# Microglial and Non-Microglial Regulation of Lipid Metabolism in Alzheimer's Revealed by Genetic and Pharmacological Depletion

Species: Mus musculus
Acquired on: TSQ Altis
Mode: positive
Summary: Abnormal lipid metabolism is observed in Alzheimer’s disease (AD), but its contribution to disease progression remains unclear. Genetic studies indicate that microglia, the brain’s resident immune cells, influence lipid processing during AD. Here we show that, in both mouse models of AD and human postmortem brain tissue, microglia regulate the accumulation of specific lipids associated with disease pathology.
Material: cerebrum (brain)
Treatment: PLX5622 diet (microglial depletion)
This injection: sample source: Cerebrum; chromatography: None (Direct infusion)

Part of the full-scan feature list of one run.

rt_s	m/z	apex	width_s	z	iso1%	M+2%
329	641.9	1.4e5	9	-	-	-
329	643.7	1.2e5	22	-	-	-
329	957.5	1.2e5	6	-	-	-
329	889.5	1.1e5	24	-	-	-
329	944.7	9.5e4	7	-	-	-
329	646.5	8.2e4	33	-	-	-
329	891.5	1.4e5	16	-	-	-
329	609.2	1.2e5	28	-	-	-
329	678.1	1.2e5	24	-	-	-
329	669.1	1.0e5	8	-	-	-
329	893.1	9.2e4	10	-	-	-
329	965.7	6.8e4	10	-	-	-
330	687.8	1.2e5	17	-	-	-
330	934.4	1.2e5	20	-	-	-
330	938.6	1.1e5	7	-	-	-
330	875.2	1.0e5	17	-	-	-
330	661.1	9.5e4	10	-	-	-
330	879.1	9.4e4	4	-	-	-
330	613.8	7.7e4	10	-	-	-
330	612.1	7.6e4	8	-	-	-
330	620.5	7.6e4	6	-	-	-
330	928.4	7.1e4	6	-	-	-
330	957.0	7.1e4	10	-	-	-
330	998.1	6.6e4	14	-	-	-
330	920.0	5.1e4	11	-	-	-
331	709.8	1.9e5	10	-	-	-
331	733.7	1.6e5	17	-	-	-
331	921.4	1.0e5	8	1	93	-
331	889.9	9.8e4	6	-	-	-
331	607.3	9.0e4	29	-	-	-
331	926.5	8.7e4	22	-	-	-
331	941.1	7.3e4	10	-	-	-
332	631.4	1.3e5	20	-	-	-
332	648.2	1.2e5	16	-	-	-
332	628.3	7.7e4	6	-	-	-
333	876.6	1.2e5	43	-	-	-
333	662.8	1.1e5	4	-	-	-
333	656.0	9.7e4	14	-	-	-
333	915.7	9.3e4	16	-	-	-
333	955.3	9.2e4	16	-	-	-
333	952.7	9.0e4	17	-	-	-
333	867.2	8.9e4	26	-	-	-
333	973.9	6.7e4	26	-	-	-
333	961.0	4.8e4	6	-	-	-
333	902.7	1.1e5	20	-	-	-
333	714.0	9.2e4	12	-	-	-
333	664.1	7.5e4	36	-	-	-
333	925.1	7.1e4	18	-	-	-
333	620.8	5.9e4	6	-	-	-
333	939.9	5.8e4	5	-	-	-
334	853.7	1.4e5	9	-	-	-
334	913.7	1.3e5	20	-	-	-
334	708.3	1.3e5	7	-	-	-
334	719.9	1.2e5	26	-	-	-
334	872.3	1.1e5	8	-	-	-
334	676.5	1.1e5	4	-	-	-
334	907.7	9.8e4	21	-	-	-
334	661.4	9.7e4	21	-	-	-
334	667.3	9.7e4	19	-	-	-
334	890.9	9.1e4	9	-	-	-
334	866.0	9.1e4	7	-	-	-
334	901.8	9.0e4	6	-	-	-
334	949.5	8.1e4	22	-	-	-
334	665.3	7.9e4	14	-	-	-
334	935.4	7.9e4	10	-	-	-
335	731.5	2.0e5	26	-	-	-
335	715.7	1.0e5	10	-	-	-
335	648.6	8.7e4	15	-	-	-
335	880.9	8.0e4	6	-	-	-
335	963.2	7.9e4	10	1	77	-
336	914.8	1.3e5	10	-	-	-
336	883.5	1.1e5	18	-	-	-
336	718.5	1.1e5	25	-	-	-
336	992.2	6.1e4	20	-	-	-
336	981.1	5.9e4	12	-	-	-
337	829.5	1.8e5	35	1	72	-
337	621.5	1.2e5	4	-	-	-
337	989.6	9.7e4	5	-	-	-
337	702.3	9.1e4	9	-	-	-
337	610.3	9.0e4	13	-	-	-
337	936.1	8.5e4	19	-	-	-
337	895.0	8.3e4	14	-	-	-
337	918.2	7.7e4	10	-	-	-
337	823.7	1.9e5	7	-	-	-
337	690.1	1.2e5	10	-	-	-
337	906.8	1.1e5	10	-	-	-
337	905.5	9.1e4	5	-	-	-
337	908.9	9.1e4	22	-	-	-
337	892.0	9.1e4	17	-	-	-
337	636.8	8.8e4	4	-	-	-
337	660.4	8.6e4	12	-	-	-
337	627.8	6.2e4	10	-	-	-
337	976.8	5.4e4	9	-	-	-
338	654.4	1.4e5	21	-	-	-
338	878.6	1.3e5	29	-	-	-
338	689.0	1.3e5	21	-	-	-
338	886.7	1.2e5	22	-	-	-
338	877.8	1.2e5	8	-	-	-
338	718.0	1.1e5	6	-	-	-
338	986.0	7.3e4	15	1	94	-
338	643.9	7.2e4	14	-	-	-
338	602.9	5.7e4	18	-	-	-
339	730.3	2.0e5	3	-	-	-
339	712.0	1.5e5	18	-	-	-
339	929.5	8.9e4	24	-	-	-
339	665.7	8.8e4	11	-	-	-
339	938.1	8.4e4	16	-	-	-
339	953.8	7.6e4	29	-	-	-
339	982.8	7.3e4	19	-	-	-
339	869.2	7.2e4	5	-	-	-
339	970.1	6.6e4	16	-	-	-
339	669.9	5.7e4	6	-	-	-
340	729.5	1.4e5	34	-	-	-
340	885.4	1.2e5	14	-	-	-
340	912.0	1.1e5	4	-	-	-
340	625.4	1.1e5	12	-	-	-
340	685.5	7.0e4	16	-	-	-
341	749.5	2.0e5	20	-	-	-
341	897.6	1.5e5	31	-	-	-
341	622.4	1.0e5	9	-	-	-
341	632.9	9.1e4	10	-	-	-
341	645.7	8.9e4	12	-	-	-
341	977.6	6.8e4	11	-	-	-
341	982.1	6.4e4	13	-	-	-
341	610.0	6.3e4	6	-	-	-
341	993.7	5.6e4	24	-	-	-
341	730.7	2.1e5	16	-	-	-
341	827.0	1.1e5	9	-	-	-
341	965.0	9.0e4	11	-	-	-
341	855.9	8.2e4	7	-	-	-
341	628.4	8.0e4	22	-	-	-
341	971.5	7.6e4	6	-	-	-
341	630.8	7.6e4	14	-	-	-
341	621.8	5.9e4	6	-	-	-
341	949.2	5.0e4	9	-	-	-
342	623.4	1.4e5	6	-	-	-
342	946.1	7.8e4	19	-	-	-
342	939.8	6.5e4	4	-	-	-
342	960.0	6.5e4	15	1	85	-
342	984.9	5.0e4	5	-	-	-
343	884.5	1.4e5	36	-	-	-
343	654.5	1.2e5	39	-	-	-
343	897.0	9.9e4	5	-	-	-
343	701.9	9.8e4	9	-	-	-
343	917.3	9.0e4	8	-	-	-
343	706.0	8.7e4	16	-	-	-
343	686.0	7.5e4	6	-	-	-
343	660.4	7.3e4	38	-	-	-
343	911.6	7.2e4	29	-	-	-
343	971.1	6.3e4	8	-	-	-
344	824.2	1.8e5	11	-	-	-
344	706.9	1.1e5	14	-	-	-
344	954.4	8.9e4	18	-	-	-
344	967.7	7.5e4	26	1	87	-
344	935.0	6.4e4	26	-	-	-
344	973.3	6.2e4	22	-	-	-
345	625.0	9.8e4	5	1	55	-
345	717.0	9.0e4	3	-	-	-
345	937.2	8.1e4	3	-	-	-
345	660.0	7.4e4	20	-	-	-
345	638.0	7.2e4	5	-	-	-
345	980.8	6.8e4	8	-	-	-
345	611.7	5.8e4	6	-	-	-
345	755.5	2.4e5	36	-	-	-
345	687.4	1.4e5	10	-	-	-
345	639.7	7.3e4	18	-	-	-
345	665.1	7.0e4	10	-	-	-
346	692.1	2.1e5	5	-	-	-
346	629.6	1.1e5	38	-	-	-
346	627.3	8.0e4	16	-	-	-
346	930.8	7.1e4	21	-	-	-
347	886.3	8.7e4	8	-	-	-
347	879.8	8.5e4	6	-	-	-
347	729.7	8.0e4	14	-	-	-
347	704.0	6.7e4	12	-	-	-
347	922.9	5.6e4	6	-	-	-
347	977.8	5.3e4	7	-	-	-
348	624.4	1.2e5	18	-	-	-
348	904.1	9.7e4	7	-	-	-
348	631.2	8.9e4	6	-	-	-
348	604.7	8.9e4	10	-	-	-
348	885.3	8.2e4	6	-	-	-
348	643.4	7.9e4	12	-	-	-
348	606.9	6.4e4	15	-	-	-
349	730.3	1.2e5	6	-	-	-
349	636.9	8.2e4	16	-	-	-
349	889.1	7.5e4	6	-	-	-
349	983.4	5.2e4	11	-	-	-
349	823.5	1.6e5	13	-	-	-
349	705.4	1.1e5	27	-	-	-
349	601.7	1.1e5	9	-	-	-
349	612.2	7.4e4	10	-	-	-
349	876.1	6.8e4	3	-	-	-
349	657.0	6.6e4	32	-	-	-
349	607.6	5.7e4	10	-	-	-
350	750.1	2.0e5	6	-	-	-
350	648.3	9.5e4	8	-	-	-
350	610.3	8.9e4	19	-	-	-
350	944.7	8.5e4	21	-	-	-
350	927.5	8.2e4	18	-	-	-
350	972.1	8.0e4	10	-	-	-
350	972.8	6.4e4	7	-	-	-
350	621.8	5.6e4	6	-	-	-
350	958.8	4.8e4	10	-	-	-
351	632.0	1.1e5	10	-	-	-
351	688.6	1.0e5	10	-	-	-
351	721.8	1.0e5	9	-	-	-
351	716.6	9.4e4	5	-	-	-
351	901.5	8.2e4	25	-	-	-
351	869.9	7.2e4	18	-	-	-
351	952.4	7.1e4	7	-	-	-
351	905.1	6.8e4	9	-	-	-
351	959.5	6.5e4	22	-	-	-
352	615.5	8.9e4	10	-	-	-
352	887.6	8.7e4	22	-	-	-
352	667.0	7.9e4	5	-	-	-
352	618.1	7.2e4	6	-	-	-
352	671.8	6.6e4	10	-	-	-
352	969.9	4.4e4	6	-	-	-
353	668.1	1.0e5	14	-	-	-
353	715.7	9.7e4	6	-	-	-
353	635.0	8.7e4	24	-	-	-
353	620.1	8.5e4	19	-	-	-
353	884.7	8.5e4	7	-	-	-
353	875.5	8.4e4	11	-	-	-
353	932.8	8.4e4	7	-	-	-
353	880.9	7.9e4	6	-	-	-
353	933.5	6.7e4	32	-	-	-
353	657.8	6.1e4	13	-	-	-
353	977.0	5.4e4	9	1	88	-
353	600.8	5.2e4	8	-	-	-
354	822.1	1.5e5	7	-	-	-
354	870.7	1.2e5	14	-	-	-
354	687.6	1.1e5	18	-	-	-
354	617.4	9.2e4	10	-	-	-
354	878.8	8.9e4	12	-	-	-
354	880.1	8.7e4	10	-	-	-
354	911.3	8.1e4	14	-	-	-
354	606.3	7.7e4	10	-	-	-
354	613.6	7.7e4	9	-	-	-
354	902.5	7.1e4	30	-	-	-
354	930.0	6.4e4	10	-	-	-
354	970.3	6.1e4	31	-	-	-
354	991.1	6.0e4	8	-	-	-
354	988.6	4.8e4	34	-	-	-
354	731.0	1.4e5	5	-	-	-
354	708.2	1.4e5	6	-	-	-
354	733.5	1.3e5	34	-	-	-
354	709.0	1.2e5	23	-	-	-
354	913.6	1.1e5	20	-	-	-
354	865.0	1.0e5	6	-	-	-
354	873.5	9.5e4	21	-	-	-
354	686.6	9.0e4	14	-	-	-
354	891.1	8.7e4	8	-	-	-
354	627.3	8.6e4	22	-	-	-
354	634.5	8.3e4	6	-	-	-
354	604.6	7.9e4	6	-	-	-
354	669.0	7.8e4	11	-	-	-
354	670.9	7.8e4	11	-	-	-
354	610.7	7.6e4	14	-	-	-
354	627.8	5.6e4	15	-	-	-
354	608.6	5.6e4	6	-	-	-
354	956.0	5.2e4	15	-	-	-
354	995.2	4.9e4	20	-	-	-
355	751.1	1.4e5	6	-	-	-
355	898.7	1.3e5	22	-	-	-
355	691.3	1.1e5	23	-	-	-
355	629.2	9.2e4	26	-	-	-
355	663.2	8.7e4	18	-	-	-
355	917.6	7.4e4	7	-	-	-
355	622.5	6.6e4	13	-	-	-
355	907.5	6.4e4	20	-	-	-
355	970.9	5.4e4	15	-	-	-
356	689.5	1.1e5	30	-	-	-
356	910.3	1.0e5	17	-	-	-
356	716.2	9.4e4	36	-	-	-
356	894.3	8.4e4	7	-	-	-
356	642.0	7.0e4	10	-	-	-
356	889.2	6.8e4	3	-	-	-
356	953.3	4.8e4	34	-	-	-
357	786.3	1.9e5	6	-	-	-
357	634.2	1.0e5	11	-	-	-
357	966.6	6.7e4	23	-	-	-
357	982.4	5.8e4	16	-	-	-
358	858.9	1.1e5	15	-	-	-
358	865.6	1.1e5	30	-	-	-
358	686.3	9.3e4	22	-	-	-
358	947.7	7.3e4	27	-	-	-
358	956.5	7.1e4	21	-	-	-
358	643.2	7.1e4	10	-	-	-
358	647.1	6.9e4	10	-	-	-
358	918.8	6.2e4	9	-	-	-
358	968.2	5.4e4	18	-	-	-
358	616.4	8.7e4	14	-	-	-
358	685.1	7.6e4	7	-	-	-
358	868.1	7.4e4	6	-	-	-
358	702.4	7.1e4	20	-	-	-
358	929.6	6.1e4	18	-	-	-
358	611.6	6.1e4	10	-	-	-
358	925.9	5.8e4	12	-	-	-
358	954.8	5.3e4	4	-	-	-
359	730.2	1.4e5	6	-	-	-
359	704.2	1.0e5	11	-	-	-
359	662.3	8.5e4	14	-	-	-
359	941.3	7.3e4	8	1	91	-
359	966.0	5.9e4	6	-	-	-
359	943.2	5.5e4	7	-	-	-
359	959.1	5.3e4	10	-	-	-
359	973.0	5.0e4	8	-	-	-
360	625.0	9.7e4	6	1	60	-
360	601.2	8.3e4	10	-	-	-
360	913.2	7.9e4	7	-	-	-
360	633.9	7.2e4	16	-	-	-
360	617.5	7.0e4	14	-	-	-
360	986.7	5.0e4	12	-	-	-
361	916.1	9.4e4	10	-	-	-
361	615.8	8.2e4	14	-	-	-
361	920.8	6.0e4	7	-	-	-
361	671.3	5.3e4	6	-	-	-
361	981.2	5.0e4	10	-	-	-
361	920.1	4.5e4	10	-	-	-
361	969.7	3.7e4	6	-	-	-
362	914.8	8.6e4	23	-	-	-
362	636.3	7.8e4	41	-	-	-
362	877.0	7.0e4	18	-	-	-
362	658.8	6.9e4	6	-	-	-
362	958.5	6.2e4	10	-	-	-
362	647.5	5.7e4	14	-	-	-
362	988.2	5.2e4	6	-	-	-
362	994.3	5.1e4	14	-	-	-
362	825.0	9.7e4	7	-	-	-
362	859.5	7.5e4	26	-	-	-
362	985.3	5.6e4	3	-	-	-
362	946.9	4.9e4	11	-	-	-
362	979.3	3.3e4	6	-	-	-
363	745.6	1.4e5	9	-	-	-
363	888.5	9.6e4	11	-	-	-
363	886.2	7.3e4	11	-	-	-
363	887.2	6.6e4	7	-	-	-
363	991.6	6.4e4	9	-	-	-
363	971.5	6.1e4	15	-	-	-
363	909.9	5.8e4	6	-	-	-
363	977.4	5.5e4	21	-	-	-
363	616.9	5.5e4	6	-	-	-
363	973.7	5.1e4	7	-	-	-
363	961.9	4.1e4	13	-	-	-
364	731.1	1.7e5	6	-	-	-
364	863.2	1.0e5	13	-	-	-
364	689.8	8.8e4	6	-	-	-
364	619.4	8.8e4	25	-	-	-
364	652.6	8.5e4	12	-	-	-
364	631.2	8.3e4	18	-	-	-
364	866.2	7.4e4	10	-	-	-
364	660.8	6.9e4	17	-	-	-
364	949.0	6.8e4	18	-	-	-
364	608.9	6.6e4	10	-	-	-
364	668.8	6.2e4	10	-	-	-
364	937.3	6.1e4	26	-	-	-
364	928.9	6.0e4	15	-	-	-
364	952.1	4.3e4	6	-	-	-
365	624.7	1.0e5	9	-	-	-
365	615.1	8.6e4	30	-	-	-
365	676.9	8.3e4	7	-	-	-
365	941.7	6.6e4	17	-	-	-
365	915.9	6.5e4	3	-	-	-
365	649.6	6.2e4	21	-	-	-
365	996.6	5.8e4	18	-	-	-
365	612.0	5.6e4	4	-	-	-
365	982.8	5.4e4	10	-	-	-
365	957.9	5.3e4	14	-	-	-
365	979.7	4.7e4	10	-	-	-
365	982.0	3.6e4	8	-	-	-
366	661.5	9.7e4	26	-	-	-
366	651.9	8.3e4	14	-	-	-
366	889.5	8.2e4	22	-	-	-
366	603.0	7.6e4	4	-	-	-
366	666.4	7.3e4	18	-	-	-
366	642.7	6.7e4	9	-	-	-
366	618.2	5.9e4	5	-	-	-
366	972.4	5.5e4	32	-	-	-
366	902.2	4.9e4	9	-	-	-
366	917.7	4.8e4	6	-	-	-
366	985.8	4.7e4	18	-	-	-
366	872.2	1.0e5	6	-	-	-
366	898.2	7.9e4	4	-	-	-
366	912.6	7.1e4	7	-	-	-
366	638.8	6.6e4	11	-	-	-
366	650.1	6.5e4	6	-	-	-
366	685.4	6.2e4	14	-	-	-
366	666.1	5.8e4	6	-	-	-
366	925.1	5.1e4	5	-	-	-
366	996.0	4.9e4	21	-	-	-
366	976.2	4.5e4	8	-	-	-
367	826.3	1.2e5	13	-	-	-
367	882.4	1.1e5	14	-	-	-
367	699.9	9.9e4	12	-	-	-
367	907.8	7.2e4	10	-	-	-
367	643.7	6.5e4	8	-	-	-
367	640.7	6.1e4	13	-	-	-
367	609.8	5.9e4	7	-	-	-
